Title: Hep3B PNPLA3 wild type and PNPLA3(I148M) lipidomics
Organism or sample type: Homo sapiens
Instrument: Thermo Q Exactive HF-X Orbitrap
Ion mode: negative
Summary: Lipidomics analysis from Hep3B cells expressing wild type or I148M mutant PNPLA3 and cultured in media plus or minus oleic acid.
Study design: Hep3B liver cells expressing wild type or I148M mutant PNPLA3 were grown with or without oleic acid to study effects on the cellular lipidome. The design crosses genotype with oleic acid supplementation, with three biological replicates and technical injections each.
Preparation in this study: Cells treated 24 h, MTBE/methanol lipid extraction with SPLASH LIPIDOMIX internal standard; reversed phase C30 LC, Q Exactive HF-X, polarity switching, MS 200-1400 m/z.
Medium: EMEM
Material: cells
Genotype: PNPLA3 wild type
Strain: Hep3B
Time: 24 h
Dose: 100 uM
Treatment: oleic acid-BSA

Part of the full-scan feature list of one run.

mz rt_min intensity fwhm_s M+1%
1246.7646 15.48 9.5e4 8 73
820.6070 15.48 8.5e4 15 49
914.5500 15.48 4.5e4 9 63
1097.8599 15.48 4.1e4 19 -
846.6234 15.49 3.1e5 32 -
654.5601 15.49 2.6e5 7 -
808.5865 15.49 2.1e5 7 56
840.6579 15.49 1.9e5 7 54
618.5831 15.49 1.4e5 6 57
1058.6967 15.49 6.6e4 7 65
908.6429 15.49 6.2e4 7 54
944.7051 15.49 6.1e4 8 91
230.9313 15.49 5.7e4 22 -
678.6042 15.51 2.7e5 6 55
1369.8564 15.51 2.4e5 7 90
681.5793 15.51 2.1e5 7 56
747.5964 15.51 1.3e5 5 29
816.6124 15.51 1.0e5 25 -
848.6241 15.51 9.0e4 19 45
224.8799 15.51 4.9e4 20 -
1437.8437 15.51 4.2e4 8 96
825.6341 15.51 4.1e4 16 45
656.5622 15.53 1.0e5 10 36
1331.8167 15.53 9.6e4 7 82
622.5782 15.54 3.0e5 7 40
690.5660 15.54 2.5e5 7 42
300.0964 15.54 1.2e5 25 19
1182.7738 15.54 6.7e4 7 70
919.6282 15.54 5.3e4 6 62
958.6277 15.54 5.2e4 6 43
212.9104 15.56 1.5e5 37 -
730.5765 15.56 1.1e5 8 42
655.5635 15.57 2.3e5 8 -
592.5672 15.57 1.6e5 7 42
430.0691 15.57 4.5e4 28 -
628.5443 15.59 3.3e5 7 41
822.6029 15.59 1.2e5 12 58
752.5512 15.59 9.8e4 6 47
719.5874 15.59 6.7e4 25 -
868.6439 15.59 4.6e4 18 -
790.5971 15.60 4.9e4 10 -
911.6482 15.62 1.7e5 13 58
784.6432 15.62 5.4e4 5 -
872.6165 15.64 4.2e5 7 61
1192.7944 15.64 1.5e5 6 82
979.6346 15.64 5.6e4 12 -
1154.7779 15.65 1.3e5 7 82
202.9391 15.65 5.5e4 25 -
1052.6929 15.66 3.0e5 6 68
629.4430 15.66 7.4e4 5 -
695.9228 15.66 6.5e4 4 -
703.5901 15.66 5.6e4 22 -
769.6232 15.68 4.0e5 7 52
776.6407 15.68 2.1e5 6 -
893.6470 15.68 1.4e5 16 -
866.6287 15.68 1.1e5 13 48
802.5604 15.68 8.9e4 33 -
234.9291 15.68 7.0e4 25 -
871.6628 15.68 6.2e4 7 -
271.2280 15.68 5.3e4 23 -
945.6438 15.68 5.3e4 11 -
696.6147 15.69 2.6e5 5 41
473.2823 15.69 1.7e5 17 35
810.6019 15.69 1.1e5 4 -
990.6454 15.69 9.6e4 6 -
763.6046 15.69 8.6e4 39 -
808.6664 15.71 3.7e5 5 53
693.6518 15.71 3.4e5 9 48
652.5890 15.71 3.3e5 5 43
764.6030 15.71 2.6e5 7 49
1055.6200 15.71 2.2e5 17 -
581.5264 15.71 1.6e5 23 -
720.5778 15.71 1.6e5 6 51
1007.8978 15.71 1.4e5 14 62
302.8302 15.71 7.0e4 18 -
757.6490 15.71 6.1e4 6 -
727.5995 15.71 5.6e4 37 -
842.6318 15.71 4.7e4 11 -
777.6354 15.72 3.0e5 38 45
592.5673 15.72 2.2e5 5 37
677.5448 15.72 1.9e5 67 -
214.4406 15.72 1.7e5 10 -
795.6361 15.72 1.6e5 14 -
943.7115 15.72 1.4e5 15 52
1129.6243 15.72 1.3e5 19 -
206.9722 15.72 1.2e5 243 -
850.4057 15.72 9.7e4 5 -
1806.3246 15.72 9.6e4 12 -
344.9790 15.72 8.6e4 106 -
236.1050 15.72 8.6e4 20 -
1875.3119 15.72 6.8e4 8 -
709.6461 15.74 3.1e5 21 -
743.5959 15.74 1.9e5 13 -
499.4352 15.74 1.8e5 12 -
769.5713 15.74 1.8e5 43 -
481.3320 15.74 1.7e5 23 -
875.6702 15.74 1.3e5 11 -
796.5864 15.74 1.3e5 7 -
1667.3473 15.74 8.5e4 4 112
973.6581 15.74 7.6e4 13 -
462.3223 15.74 6.0e4 30 -
792.6132 15.75 2.4e5 18 -
701.5845 15.75 2.2e5 17 -
995.6554 15.75 2.1e5 13 -
941.6382 15.75 1.9e5 16 69
761.6391 15.75 1.8e5 10 53
1062.6404 15.75 1.7e5 20 -
909.6893 15.75 1.4e5 12 61
1056.6244 15.75 1.3e5 13 37
858.2135 15.75 1.0e5 4 -
915.6343 15.75 1.0e5 13 70
214.4246 15.75 7.4e4 20 -
297.1620 15.75 6.8e4 20 -
829.5910 15.75 6.8e4 11 -
960.6714 15.75 6.2e4 4 -
800.6552 15.75 5.5e4 12 -
791.6114 15.75 5.3e4 8 -
1095.8535 15.77 3.8e5 12 63
1738.3384 15.77 2.0e5 12 94
858.5804 15.77 1.9e5 11 -
848.6521 15.77 1.7e5 12 76
811.5820 15.77 1.4e5 33 -
1130.6294 15.77 1.1e5 20 -
1124.6124 15.77 1.1e5 17 -
1807.3286 15.77 1.0e5 13 -
214.4186 15.77 1.0e5 14 -
1039.6439 15.77 9.2e4 13 76
1010.6312 15.77 7.9e4 20 -
539.5046 15.77 7.7e4 23 -
214.6698 15.77 6.6e4 14 -
771.5762 15.77 6.3e4 17 -
227.0921 15.77 6.0e4 42 -
214.6750 15.77 5.9e4 12 -
556.5009 15.77 5.0e4 35 -
971.6556 15.78 1.7e5 14 91
710.6510 15.78 1.5e5 18 -
649.5136 15.78 1.4e5 35 -
1051.8269 15.78 7.2e4 4 -
582.5299 15.78 7.0e4 27 -
744.5981 15.78 6.6e4 20 -
874.6672 15.80 1.9e5 13 -
766.5387 15.80 6.2e4 23 -
795.5905 15.80 5.9e4 14 -
248.9526 15.80 5.5e4 8 -
847.6481 15.81 2.9e5 13 -
1061.6371 15.81 2.9e5 18 -
865.0386 15.81 1.4e5 14 -
610.5610 15.81 1.4e5 14 -
214.1346 15.81 1.4e5 283 -
1097.8594 15.81 9.3e4 12 -
902.5445 15.81 9.0e4 4 -
1075.8859 15.81 8.1e4 7 -
943.6455 15.81 7.6e4 13 -
483.4418 15.81 7.5e4 35 -
1063.6438 15.81 7.3e4 18 -
840.5731 15.83 3.5e5 7 46
702.5872 15.83 1.1e5 18 -
1585.2589 15.83 1.0e5 6 73
1612.2797 15.83 1.0e5 6 -
583.5302 15.83 9.6e4 21 -
812.5846 15.83 7.7e4 18 -
841.6255 15.83 5.3e4 22 -
866.5896 15.84 3.0e5 8 40
1123.6077 15.84 1.2e5 16 -
977.6769 15.84 8.2e4 14 -
870.6655 15.84 8.2e4 4 -
680.5763 15.84 7.8e4 4 -
1611.2757 15.84 6.3e4 7 -
723.6258 15.84 4.8e4 11 -
757.6472 15.84 4.6e4 30 -
773.6323 15.84 4.2e4 10 -
778.5622 15.86 1.2e5 12 71
1009.6233 15.86 1.0e5 16 -
908.5624 15.86 8.2e4 8 -
926.6134 15.86 6.0e4 12 -
860.5912 15.86 5.4e4 7 -
654.5596 15.87 3.7e5 5 38
681.5791 15.87 2.7e5 6 55
691.5677 15.87 1.9e5 8 50
1409.8874 15.87 1.6e5 7 68
367.2641 15.87 1.4e5 7 38
738.5860 15.87 1.3e5 10 -
670.5990 15.87 1.0e5 6 -
1399.8662 15.87 9.6e4 6 130
1197.6116 15.87 8.3e4 19 -
1191.5942 15.87 7.2e4 16 66
1120.7736 15.87 7.0e4 5 -
409.3110 15.87 4.1e4 11 -
1234.7634 15.89 1.2e5 5 68
457.3882 15.89 4.9e4 12 -
803.6282 15.89 4.7e4 22 -
782.6523 15.90 2.4e5 6 53
746.5710 15.90 1.7e5 7 60
1189.7659 15.90 7.3e4 27 94
579.5725 15.90 6.1e4 21 -
964.6300 15.90 5.7e4 5 -
818.6291 15.92 2.0e5 8 -
1198.8043 15.92 1.4e5 5 54
678.6041 15.92 8.3e4 6 -
1163.7510 15.92 5.7e4 15 -
